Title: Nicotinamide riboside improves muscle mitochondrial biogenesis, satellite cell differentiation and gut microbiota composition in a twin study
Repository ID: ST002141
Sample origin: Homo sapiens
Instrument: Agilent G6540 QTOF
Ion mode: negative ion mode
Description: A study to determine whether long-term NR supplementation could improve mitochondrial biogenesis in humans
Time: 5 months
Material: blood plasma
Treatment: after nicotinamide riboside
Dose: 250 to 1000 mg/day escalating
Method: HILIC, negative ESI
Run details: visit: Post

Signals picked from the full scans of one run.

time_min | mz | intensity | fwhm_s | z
8.48 | 468.994 | 9.9e2 | 15 | -
8.48 | 490.992 | 8.2e2 | 12 | -
8.49 | 396.993 | 9.3e2 | 11 | -
8.49 | 334.993 | 8.7e2 | 38 | -
8.53 | 561.002 | 9.0e2 | 10 | -
8.54 | 563.001 | 8.5e2 | 21 | -
8.54 | 614.996 | 8.4e2 | 4 | -
8.54 | 570.996 | 8.4e2 | 7 | -
8.55 | 226.994 | 1.0e3 | 28 | -
8.55 | 452.993 | 8.7e2 | 7 | -
8.56 | 308.998 | 1.2e3 | 50 | -
8.56 | 565.005 | 8.2e2 | 2 | -
8.57 | 350.990 | 9.3e2 | 7 | -
8.57 | 537.003 | 8.4e2 | 10 | -
8.57 | 228.992 | 8.3e2 | 24 | -
8.58 | 520.993 | 8.9e2 | 11 | -
8.58 | 404.995 | 8.2e2 | 12 | -
8.59 | 550.995 | 8.2e2 | 36 | -
8.60 | 376.992 | 8.6e2 | 9 | -
8.61 | 895.015 | 8.2e2 | 20 | -
8.62 | 344.992 | 8.7e2 | 10 | -
8.62 | 504.999 | 8.5e2 | 24 | -
8.63 | 344.984 | 9.1e2 | 7 | -
8.63 | 564.998 | 8.9e2 | 18 | -
8.63 | 296.998 | 8.3e2 | 11 | -
8.64 | 144.992 | 1.2e3 | 20 | -
8.64 | 244.988 | 1.0e3 | 24 | -
8.64 | 400.993 | 8.9e2 | 20 | -
8.64 | 436.991 | 8.7e2 | 9 | -
8.66 | 350.995 | 1.3e3 | 7 | -
8.66 | 482.993 | 1.0e3 | 3 | -
8.67 | 360.992 | 8.3e2 | 23 | -
8.67 | 416.990 | 8.2e2 | 7 | -
8.68 | 438.998 | 1.0e3 | 17 | -
8.68 | 368.992 | 1.0e3 | 7 | -
8.69 | 458.991 | 9.8e2 | 35 | -
8.69 | 547.001 | 9.0e2 | 21 | -
8.69 | 518.995 | 8.3e2 | 22 | -
8.71 | 370.997 | 8.9e2 | 10 | -
8.72 | 294.986 | 8.2e2 | 18 | -
8.73 | 374.991 | 9.8e2 | 52 | -
8.74 | 274.992 | 9.6e2 | 12 | -
8.74 | 432.992 | 8.2e2 | 12 | -
8.75 | 390.997 | 1.1e3 | 28 | -
8.75 | 454.999 | 8.6e2 | 4 | -
8.77 | 367.001 | 1.0e3 | 7 | -
8.77 | 394.995 | 8.6e2 | 12 | -
8.77 | 494.992 | 8.5e2 | 12 | -
8.78 | 230.988 | 8.4e2 | 7 | -
8.79 | 440.997 | 1.0e3 | 43 | -
8.79 | 516.998 | 9.0e2 | 15 | -
8.81 | 663.002 | 8.8e2 | 28 | -
8.82 | 472.996 | 8.5e2 | 15 | -
8.82 | 262.994 | 8.4e2 | 9 | -
8.82 | 522.998 | 8.3e2 | 54 | -
8.83 | 554.998 | 8.7e2 | 43 | -
8.84 | 676.998 | 9.4e2 | 3 | -
8.84 | 470.995 | 9.3e2 | 20 | -
8.85 | 384.994 | 9.7e2 | 31 | -
8.86 | 356.995 | 1.1e3 | 56 | -
8.86 | 406.993 | 9.9e2 | 28 | -
8.86 | 244.987 | 9.2e2 | 15 | -
8.86 | 370.997 | 8.4e2 | 10 | -
8.87 | 324.994 | 8.7e2 | 10 | -
8.87 | 664.997 | 8.4e2 | 37 | -
8.88 | 458.998 | 9.1e2 | 4 | -
8.89 | 456.993 | 9.2e2 | 85 | -
8.89 | 422.996 | 8.6e2 | 23 | -
8.90 | 566.990 | 8.3e2 | 9 | -
8.90 | 683.002 | 8.2e2 | 37 | -
8.92 | 350.993 | 1.0e3 | 24 | -
8.92 | 645.001 | 9.6e2 | 15 | -
8.92 | 452.999 | 8.8e2 | 8 | -
8.93 | 368.998 | 8.7e2 | 9 | -
8.94 | 306.998 | 8.9e2 | 13 | -
8.95 | 540.995 | 9.9e2 | 20 | -
8.95 | 372.999 | 8.7e2 | 13 | -
8.95 | 356.997 | 8.3e2 | 7 | -
8.96 | 416.998 | 8.8e2 | 23 | -
8.96 | 420.995 | 8.2e2 | 41 | -
8.97 | 294.984 | 1.1e3 | 14 | -
8.97 | 406.990 | 8.7e2 | 4 | -
8.98 | 408.991 | 8.2e2 | 24 | -
8.99 | 396.995 | 1.2e3 | 7 | -
9.00 | 318.991 | 8.2e2 | 4 | -
9.01 | 382.999 | 8.6e2 | 10 | -
9.02 | 390.998 | 1.0e3 | 27 | -
9.02 | 455.000 | 8.5e2 | 22 | -
9.02 | 458.993 | 8.3e2 | 7 | -
9.03 | 268.986 | 9.1e2 | 10 | -
9.04 | 374.992 | 1.2e3 | 9 | -
9.04 | 324.991 | 1.0e3 | 24 | -
9.05 | 318.986 | 9.3e2 | 6 | -
9.05 | 540.997 | 9.2e2 | 3 | -
9.05 | 452.993 | 9.0e2 | 7 | -
9.05 | 506.993 | 8.6e2 | 10 | -
9.05 | 418.993 | 8.3e2 | 28 | -
9.06 | 296.998 | 9.3e2 | 23 | -
9.06 | 338.998 | 8.6e2 | 14 | -
9.06 | 581.002 | 8.5e2 | 10 | -
9.06 | 396.992 | 8.3e2 | 15 | -
9.08 | 376.989 | 1.2e3 | 16 | -
9.08 | 551.001 | 8.2e2 | 12 | -
9.09 | 324.997 | 8.4e2 | 7 | -
9.10 | 1033.989 | 1.2e3 | 21 | -
9.10 | 438.995 | 8.3e2 | 13 | -
9.11 | 314.990 | 9.7e2 | 18 | -
9.14 | 772.996 | 8.3e2 | 6 | -
9.15 | 490.993 | 9.5e2 | 23 | -
9.16 | 440.995 | 1.1e3 | 14 | -
9.16 | 596.998 | 8.2e2 | 9 | -
9.18 | 284.995 | 8.7e2 | 16 | -
9.18 | 532.997 | 8.6e2 | 36 | -
9.18 | 703.007 | 8.3e2 | 13 | -
9.19 | 318.984 | 1.2e3 | 18 | -
9.20 | 524.997 | 9.9e2 | 7 | -
9.20 | 456.999 | 9.4e2 | 8 | -
9.20 | 322.995 | 8.5e2 | 11 | -
9.20 | 384.995 | 8.2e2 | 16 | -
9.21 | 294.988 | 9.4e2 | 18 | -
9.21 | 240.991 | 8.2e2 | 16 | -
9.22 | 510.999 | 8.5e2 | 18 | -
9.23 | 486.998 | 1.1e3 | 16 | -
9.24 | 612.998 | 8.2e2 | 13 | -
9.25 | 406.997 | 9.6e2 | 4 | -
9.25 | 341.004 | 8.9e2 | 4 | -
9.25 | 392.986 | 8.6e2 | 9 | -
9.26 | 408.995 | 1.0e3 | 19 | -
9.26 | 432.996 | 9.2e2 | 22 | -
9.27 | 564.997 | 8.3e2 | 7 | -
9.27 | 626.999 | 8.2e2 | 13 | -
9.28 | 482.995 | 8.7e2 | 31 | -
9.28 | 514.997 | 8.4e2 | 9 | -
9.30 | 491.000 | 8.3e2 | 18 | -
9.33 | 338.993 | 1.0e3 | 9 | -
9.35 | 244.986 | 1.2e3 | 20 | -
9.35 | 605.000 | 1.0e3 | 36 | -
9.36 | 226.995 | 1.2e3 | 27 | -
9.36 | 517.002 | 8.8e2 | 4 | -
9.36 | 308.994 | 8.6e2 | 10 | -
9.36 | 555.000 | 8.6e2 | 30 | -
9.37 | 440.999 | 8.3e2 | 7 | -
9.38 | 113.989 | 8.7e2 | 8 | -
9.38 | 450.999 | 8.6e2 | 6 | -
9.39 | 344.986 | 1.1e3 | 7 | -
9.39 | 294.985 | 9.9e2 | 12 | -
9.40 | 340.994 | 8.8e2 | 10 | -
9.40 | 268.990 | 8.8e2 | 4 | -
9.41 | 472.992 | 1.0e3 | 6 | -
9.41 | 670.994 | 8.5e2 | 3 | -
9.41 | 418.997 | 8.2e2 | 9 | -
9.42 | 119.036 | 1.3e3 | 12 | -
9.42 | 368.992 | 9.5e2 | 24 | -
9.42 | 280.986 | 8.7e2 | 9 | -
9.42 | 324.989 | 8.5e2 | 4 | -
9.43 | 344.991 | 9.3e2 | 12 | -
9.43 | 505.001 | 8.9e2 | 39 | -
9.43 | 244.990 | 8.4e2 | 8 | -
9.46 | 401.000 | 8.9e2 | 6 | -
9.47 | 372.993 | 8.5e2 | 13 | -
9.47 | 715.000 | 8.2e2 | 18 | -
9.47 | 94.995 | 8.2e2 | 7 | -
9.49 | 256.988 | 9.8e2 | 5 | -
9.49 | 506.996 | 9.1e2 | 39 | -
9.49 | 608.995 | 8.6e2 | 8 | -
9.49 | 616.992 | 8.5e2 | 10 | -
9.50 | 510.995 | 8.7e2 | 12 | -
9.52 | 268.987 | 1.1e3 | 6 | -
9.52 | 368.996 | 9.5e2 | 9 | -
9.53 | 350.995 | 8.4e2 | 6 | -
9.53 | 489.000 | 8.3e2 | 4 | -
9.54 | 465.002 | 8.7e2 | 5 | -
9.55 | 244.985 | 1.0e3 | 13 | -
9.55 | 400.993 | 8.8e2 | 15 | -
9.55 | 619.005 | 8.7e2 | 7 | -
9.57 | 356.996 | 9.2e2 | 9 | -
9.57 | 458.991 | 8.5e2 | 22 | -
9.58 | 584.995 | 1.0e3 | 17 | -
9.59 | 452.996 | 8.8e2 | 32 | -
9.59 | 342.987 | 8.2e2 | 3 | -
9.60 | 308.999 | 1.1e3 | 15 | -
9.60 | 484.999 | 1.0e3 | 9 | -
9.60 | 392.996 | 8.9e2 | 3 | -
9.60 | 402.991 | 8.4e2 | 6 | -
9.61 | 300.994 | 9.9e2 | 26 | -
9.61 | 568.998 | 8.3e2 | 33 | -
9.63 | 516.999 | 8.3e2 | 24 | -
9.64 | 292.987 | 1.0e3 | 12 | -
9.64 | 498.997 | 9.8e2 | 35 | -
9.64 | 390.997 | 9.6e2 | 13 | -
9.64 | 336.992 | 9.5e2 | 13 | -
9.65 | 374.993 | 1.2e3 | 12 | -
9.65 | 620.996 | 8.4e2 | 12 | -
9.66 | 294.982 | 9.6e2 | 8 | -
9.67 | 430.996 | 9.9e2 | 17 | -
9.68 | 408.993 | 1.3e3 | 37 | -
9.68 | 579.005 | 8.3e2 | 9 | -
9.69 | 638.999 | 8.4e2 | 7 | -
9.70 | 294.987 | 1.1e3 | 29 | -
9.70 | 513.000 | 9.6e2 | 24 | -
9.70 | 555.000 | 9.2e2 | 18 | -
9.70 | 341.002 | 8.6e2 | 19 | -
9.71 | 432.992 | 1.2e3 | 4 | -
9.71 | 228.991 | 9.9e2 | 10 | -
9.71 | 268.988 | 8.7e2 | 8 | -
9.72 | 296.998 | 9.1e2 | 9 | -
9.72 | 406.994 | 8.9e2 | 31 | -
9.72 | 318.985 | 8.8e2 | 16 | -
9.73 | 487.003 | 8.6e2 | 4 | -
9.74 | 618.998 | 9.7e2 | 5 | -
9.75 | 646.992 | 8.5e2 | 7 | -
9.77 | 440.995 | 9.0e2 | 13 | -
9.77 | 322.994 | 9.0e2 | 9 | -
9.78 | 434.994 | 9.1e2 | 15 | -
9.79 | 579.000 | 8.2e2 | 21 | -
9.80 | 286.990 | 8.4e2 | 13 | -
9.81 | 518.997 | 8.5e2 | 7 | -
9.81 | 486.994 | 8.2e2 | 8 | -
9.82 | 428.999 | 8.7e2 | 21 | -
9.82 | 370.992 | 8.4e2 | 20 | -
9.83 | 436.992 | 8.9e2 | 4 | -
9.86 | 358.996 | 9.6e2 | 13 | -
9.86 | 324.993 | 9.1e2 | 29 | -
9.86 | 472.995 | 9.0e2 | 12 | -
9.86 | 376.985 | 8.5e2 | 4 | -
9.87 | 344.989 | 9.7e2 | 6 | -
9.88 | 386.991 | 8.3e2 | 12 | -
9.89 | 306.998 | 1.0e3 | 22 | -
9.89 | 396.991 | 9.3e2 | 7 | -
9.89 | 372.992 | 8.4e2 | 5 | -
9.91 | 502.995 | 8.7e2 | 7 | -
9.91 | 376.992 | 8.6e2 | 9 | -
9.91 | 546.995 | 8.2e2 | 18 | -
9.94 | 423.000 | 9.0e2 | 37 | -
9.94 | 444.994 | 8.7e2 | 7 | -
9.95 | 416.993 | 9.7e2 | 8 | -
9.96 | 505.000 | 9.9e2 | 15 | -
9.97 | 268.989 | 9.8e2 | 4 | -
9.97 | 432.994 | 8.6e2 | 24 | -
9.97 | 382.997 | 8.3e2 | 24 | -
9.98 | 308.998 | 1.2e3 | 29 | -
9.98 | 341.002 | 9.5e2 | 13 | -
9.98 | 336.994 | 8.3e2 | 20 | -
9.99 | 326.991 | 1.2e3 | 17 | -
9.99 | 1033.987 | 9.4e2 | 10 | -
9.99 | 485.002 | 8.8e2 | 13 | -
10.01 | 440.996 | 9.8e2 | 42 | -
10.01 | 430.998 | 8.7e2 | 17 | -
10.04 | 326.991 | 9.5e2 | 25 | -
10.05 | 436.996 | 9.3e2 | 6 | -
10.05 | 418.995 | 8.2e2 | 4 | -
10.06 | 428.992 | 8.8e2 | 8 | -
10.06 | 344.982 | 8.8e2 | 9 | -
10.07 | 518.996 | 9.1e2 | 13 | -
10.08 | 436.991 | 8.3e2 | 6 | -
10.09 | 374.989 | 1.0e3 | 28 | -
10.09 | 454.997 | 9.9e2 | 57 | -
10.09 | 336.988 | 8.9e2 | 11 | -
10.10 | 503.000 | 9.3e2 | 7 | -
10.11 | 324.994 | 1.1e3 | 11 | -
10.11 | 437.001 | 8.4e2 | 4 | -
10.14 | 314.990 | 1.0e3 | 13 | -
10.14 | 644.998 | 9.3e2 | 15 | -
10.15 | 499.001 | 8.6e2 | 12 | -
10.17 | 566.994 | 9.2e2 | 15 | -
10.18 | 256.986 | 9.0e2 | 28 | -
10.19 | 400.997 | 9.3e2 | 12 | -
10.19 | 384.992 | 8.3e2 | 17 | -
10.21 | 356.992 | 1.1e3 | 7 | -
10.21 | 252.992 | 8.2e2 | 8 | -
10.23 | 368.988 | 1.0e3 | 18 | -
10.24 | 490.995 | 9.8e2 | 7 | -
10.26 | 374.990 | 1.0e3 | 7 | -
10.27 | 318.985 | 1.1e3 | 9 | -
10.27 | 464.997 | 1.0e3 | 4 | -
10.27 | 416.996 | 9.7e2 | 15 | -
10.28 | 226.994 | 9.3e2 | 19 | -
10.30 | 314.990 | 9.7e2 | 21 | -
10.30 | 426.989 | 9.1e2 | 13 | -
10.31 | 422.995 | 1.0e3 | 7 | -
10.31 | 390.998 | 9.8e2 | 34 | -
10.32 | 324.992 | 1.0e3 | 32 | -
10.32 | 294.985 | 9.5e2 | 23 | -
10.32 | 567.004 | 8.9e2 | 8 | -
10.36 | 384.994 | 1.0e3 | 17 | -
10.36 | 494.997 | 8.4e2 | 15 | -
10.36 | 448.995 | 8.3e2 | 23 | -
10.36 | 306.999 | 8.3e2 | 9 | -
10.37 | 432.997 | 8.5e2 | 20 | -
10.38 | 472.999 | 1.0e3 | 33 | -
10.38 | 487.002 | 9.3e2 | 18 | -
10.38 | 370.993 | 8.3e2 | 13 | -
10.38 | 342.991 | 8.2e2 | 4 | -
10.39 | 418.993 | 1.1e3 | 9 | -
10.39 | 274.996 | 8.3e2 | 13 | -
10.40 | 350.993 | 9.9e2 | 24 | -
10.41 | 497.002 | 1.0e3 | 7 | -
10.41 | 618.996 | 8.9e2 | 13 | -
10.41 | 456.992 | 8.7e2 | 28 | -
10.41 | 418.987 | 8.2e2 | 12 | -
10.42 | 318.988 | 9.4e2 | 17 | -
10.42 | 368.996 | 8.5e2 | 6 | -
10.43 | 554.999 | 8.6e2 | 29 | -
10.44 | 338.990 | 9.4e2 | 8 | -
10.45 | 470.996 | 9.9e2 | 43 | -
10.45 | 615.001 | 8.9e2 | 10 | -
10.46 | 309.000 | 9.6e2 | 5 | -
10.46 | 376.988 | 8.2e2 | 8 | -
10.48 | 356.994 | 1.2e3 | 15 | -
10.48 | 326.992 | 9.9e2 | 18 | -
10.48 | 308.996 | 9.0e2 | 13 | -
10.48 | 258.998 | 8.2e2 | 9 | -
10.49 | 533.001 | 1.1e3 | 15 | -
10.49 | 320.997 | 8.7e2 | 7 | -
10.49 | 230.956 | 8.3e2 | 16 | -
10.50 | 180.973 | 1.1e3 | 16 | -
10.50 | 410.995 | 8.6e2 | 15 | -
10.51 | 428.997 | 9.3e2 | 12 | -
10.51 | 338.996 | 9.0e2 | 18 | -
10.52 | 450.996 | 9.5e2 | 12 | -
10.53 | 440.997 | 1.1e3 | 14 | -
10.53 | 614.994 | 8.5e2 | 12 | -
10.53 | 667.002 | 8.4e2 | 13 | -
10.54 | 391.001 | 1.1e3 | 6 | -
10.56 | 268.988 | 1.1e3 | 22 | -
10.56 | 458.991 | 8.2e2 | 34 | -
10.56 | 514.995 | 8.2e2 | 15 | -
10.58 | 518.999 | 9.3e2 | 5 | -
10.58 | 374.992 | 9.2e2 | 20 | -
10.58 | 452.994 | 8.8e2 | 5 | -
10.58 | 376.993 | 8.6e2 | 9 | -
10.58 | 537.000 | 8.5e2 | 5 | -
10.59 | 434.991 | 9.6e2 | 7 | -
10.59 | 583.001 | 8.8e2 | 17 | -
10.60 | 256.987 | 8.7e2 | 12 | -
10.60 | 465.005 | 8.3e2 | 9 | -
10.61 | 406.995 | 1.0e3 | 15 | -
10.61 | 484.995 | 9.9e2 | 32 | -
10.61 | 420.991 | 9.5e2 | 7 | -
10.61 | 456.991 | 9.0e2 | 4 | -
10.61 | 530.998 | 8.3e2 | 12 | -
10.63 | 1033.989 | 1.2e3 | 12 | -
10.63 | 499.000 | 1.0e3 | 13 | -
10.63 | 501.000 | 9.3e2 | 13 | -
10.63 | 428.997 | 9.2e2 | 15 | -
10.64 | 436.996 | 9.8e2 | 28 | -
10.64 | 374.992 | 9.3e2 | 7 | -
10.64 | 599.003 | 8.6e2 | 13 | -
10.64 | 154.974 | 8.3e2 | 20 | -
10.65 | 552.992 | 8.2e2 | 7 | -
10.67 | 376.987 | 1.1e3 | 4 | -
10.68 | 360.994 | 8.6e2 | 18 | -
10.68 | 372.999 | 8.5e2 | 6 | -
10.68 | 418.994 | 8.3e2 | 13 | -
10.69 | 308.999 | 9.4e2 | 10 | -
10.72 | 326.988 | 1.2e3 | 4 | -
10.72 | 436.991 | 8.6e2 | 7 | -
10.75 | 490.999 | 8.5e2 | 14 | -
10.76 | 250.994 | 9.4e2 | 9 | -
10.77 | 448.996 | 9.2e2 | 6 | -
10.77 | 546.996 | 8.5e2 | 13 | -
10.78 | 372.991 | 9.1e2 | 22 | -
10.79 | 514.999 | 8.5e2 | 9 | -
10.82 | 436.997 | 8.3e2 | 4 | -
10.83 | 465.000 | 9.4e2 | 15 | -
10.83 | 366.991 | 9.0e2 | 18 | -
10.85 | 434.991 | 9.9e2 | 12 | -
10.85 | 537.002 | 9.5e2 | 5 | -
10.85 | 318.985 | 9.2e2 | 9 | -
10.86 | 370.993 | 1.1e3 | 12 | -
10.86 | 426.991 | 8.9e2 | 4 | -
10.87 | 404.999 | 8.9e2 | 6 | -
10.87 | 488.996 | 8.7e2 | 9 | -
10.88 | 422.999 | 1.1e3 | 20 | -
10.88 | 659.003 | 1.1e3 | 7 | -
10.89 | 230.989 | 1.2e3 | 9 | -
10.89 | 590.993 | 1.1e3 | 9 | -
10.89 | 771.002 | 9.0e2 | 12 | -
10.89 | 535.000 | 8.8e2 | 4 | -
10.89 | 322.991 | 8.7e2 | 13 | -
10.90 | 468.999 | 1.2e3 | 7 | -
10.90 | 672.999 | 9.8e2 | 13 | -
10.90 | 665.000 | 9.6e2 | 12 | -
10.90 | 250.994 | 9.4e2 | 29 | -
10.90 | 298.999 | 9.1e2 | 4 | -
10.91 | 338.995 | 1.1e3 | 9 | -
10.91 | 593.005 | 1.0e3 | 6 | -
10.91 | 613.004 | 9.0e2 | 9 | -
10.91 | 568.990 | 8.8e2 | 6 | -
10.91 | 558.994 | 8.5e2 | 16 | -
10.92 | 534.994 | 9.1e2 | 11 | -
10.93 | 480.998 | 1.2e3 | 15 | -
10.93 | 424.996 | 1.1e3 | 21 | -
10.93 | 514.994 | 1.1e3 | 7 | -
10.93 | 681.005 | 9.9e2 | 9 | -
10.93 | 811.004 | 9.7e2 | 14 | -
10.93 | 316.992 | 8.8e2 | 12 | -
10.93 | 258.996 | 8.3e2 | 9 | -
10.94 | 354.989 | 1.1e3 | 3 | -
10.94 | 366.997 | 1.0e3 | 6 | -
